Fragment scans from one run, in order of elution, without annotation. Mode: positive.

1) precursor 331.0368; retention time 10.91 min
msms = {
    313.040: 7,
    313.029: 40,
    295.020: 17,
    290.015: 6,
    285.094: 8,
    285.072: 15,
    283.080: 7,
    255.108: 12,
    246.020: 33,
    244.013: 8,
    243.998: 13,
    228.981: 18,
    219.946: 100,
    205.965: 10,
    204.994: 25,
    204.954: 8,
    187.954: 19,
    178.945: 7,
    176.963: 19,
    174.981: 17,
    158.955: 7,
    149.064: 15,
    147.040: 12,
    145.032: 14,
    144.064: 10,
    103.054: 7,
    98.984: 24,
    80.976: 8
}

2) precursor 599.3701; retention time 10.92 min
msms = {
    599.362: 24,
    484.318: 25,
    484.298: 17,
    466.309: 21,
    466.289: 12,
    413.293: 9,
    395.252: 6,
    385.230: 10,
    371.234: 5,
    367.244: 9,
    355.116: 5,
    353.211: 8,
    340.098: 5,
    314.204: 100,
    296.196: 7,
    286.141: 11,
    283.069: 9,
    268.166: 6,
    254.143: 6,
    245.121: 8,
    217.160: 9,
    205.051: 6,
    199.139: 5,
    197.125: 27,
    171.144: 7,
    169.135: 22,
    72.083: 6,
    70.069: 7
}

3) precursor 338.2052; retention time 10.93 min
msms = {
    338.210: 100,
    293.132: 6,
    293.107: 16,
    250.967: 9,
    225.119: 58,
    212.157: 8,
    168.095: 7,
    91.053: 2,
    86.099: 3
}

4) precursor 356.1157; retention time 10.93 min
msms = {
    315.084: 26,
    269.979: 16,
    267.991: 32,
    249.057: 54,
    234.078: 22,
    233.012: 7,
    217.105: 7,
    217.094: 21,
    216.091: 21,
    216.071: 100,
    202.070: 28,
    198.060: 82,
    191.070: 97,
    167.019: 60,
    155.018: 54,
    152.052: 75,
    151.040: 72,
    137.064: 6,
    127.028: 11,
    111.040: 5,
    100.019: 10,
    94.041: 5
}

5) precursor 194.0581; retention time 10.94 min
msms = {
    179.030: 7,
    161.022: 7,
    151.034: 4,
    135.043: 100,
    134.896: 13,
    133.029: 29,
    117.033: 6,
    107.048: 44,
    91.061: 5,
    89.040: 5,
    79.052: 3,
    77.037: 16,
    58.070: 4,
    51.026: 4
}

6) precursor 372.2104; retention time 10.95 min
msms = {
    356.070: 100,
    355.108: 4,
    286.018: 18,
    282.050: 36,
    267.999: 94,
    266.998: 39,
    266.006: 6,
    265.023: 3,
    251.968: 49,
    250.977: 7,
    250.958: 8,
    249.982: 6,
    249.976: 11,
    207.035: 10,
    187.108: 33,
    158.118: 15,
    148.064: 5,
    147.067: 4,
    133.017: 6,
    86.100: 5,
    74.049: 15,
    73.049: 27,
    70.070: 13
}

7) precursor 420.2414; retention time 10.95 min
msms = {
    384.235: 29,
    384.215: 51,
    374.205: 29,
    366.199: 22,
    336.194: 83,
    243.098: 23,
    231.142: 100,
    230.140: 66,
    213.130: 25,
    212.120: 11,
    194.127: 10,
    165.115: 36,
    149.020: 25,
    145.105: 18,
    144.100: 14,
    120.080: 6,
    97.046: 11,
    96.042: 4,
    86.099: 10
}

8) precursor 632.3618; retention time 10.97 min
msms = {
    501.257: 74,
    384.187: 16,
    331.173: 75,
    325.219: 15,
    309.139: 29,
    282.154: 42,
    258.144: 100,
    185.128: 45,
    175.113: 22,
    143.121: 40,
    86.097: 89
}

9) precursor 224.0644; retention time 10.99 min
msms = {
    210.021: 7,
    208.030: 100,
    207.037: 2,
    192.003: 75,
    191.002: 10,
    190.025: 5,
    178.067: 5,
    165.982: 7,
    163.988: 3,
    163.973: 10,
    162.969: 4,
    161.957: 15,
    134.014: 16,
    133.010: 3,
    120.005: 6,
    116.001: 5,
    115.003: 5,
    106.070: 4,
    83.934: 4,
    73.050: 3
}

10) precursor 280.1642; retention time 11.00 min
msms = {
    205.989: 6,
    202.053: 8,
    201.041: 4,
    150.027: 75,
    149.024: 100,
    122.029: 10,
    121.031: 2,
    120.076: 2,
    95.002: 3,
    94.037: 4,
    93.037: 9,
    66.043: 3,
    65.039: 8,
    57.074: 6,
    55.058: 3
}

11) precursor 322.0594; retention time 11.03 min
msms = {
    276.062: 15,
    276.045: 23,
    248.114: 11,
    232.067: 16,
    232.050: 12,
    214.054: 39,
    208.043: 5,
    207.011: 5,
    204.030: 31,
    190.019: 85,
    188.037: 71,
    187.046: 13,
    187.037: 4,
    176.040: 100,
    159.015: 2,
    158.027: 95,
    156.007: 11,
    149.032: 9,
    127.999: 6,
    118.062: 4,
    96.981: 9,
    83.978: 5,
    81.964: 10,
    72.963: 3,
    67.982: 15,
    65.966: 9,
    56.973: 5,
    56.965: 6
}

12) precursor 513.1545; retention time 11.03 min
msms = {
    513.150: 100,
    441.136: 33,
    397.144: 12,
    395.126: 17,
    381.141: 3,
    369.106: 4,
    366.099: 3,
    366.082: 3,
    337.144: 3,
    294.069: 3,
    276.054: 22,
    257.186: 56,
    240.047: 2,
    232.067: 28,
    214.052: 20,
    204.034: 12,
    190.016: 14,
    188.039: 24,
    187.046: 7,
    176.038: 23,
    158.029: 17,
    144.102: 52,
    117.001: 1,
    86.097: 6,
    70.067: 3
}

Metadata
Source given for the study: vinegar
Acquired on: Agilent 5977B,  TripleTOF5600
Sample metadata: material: commercial vinegar
Dataset: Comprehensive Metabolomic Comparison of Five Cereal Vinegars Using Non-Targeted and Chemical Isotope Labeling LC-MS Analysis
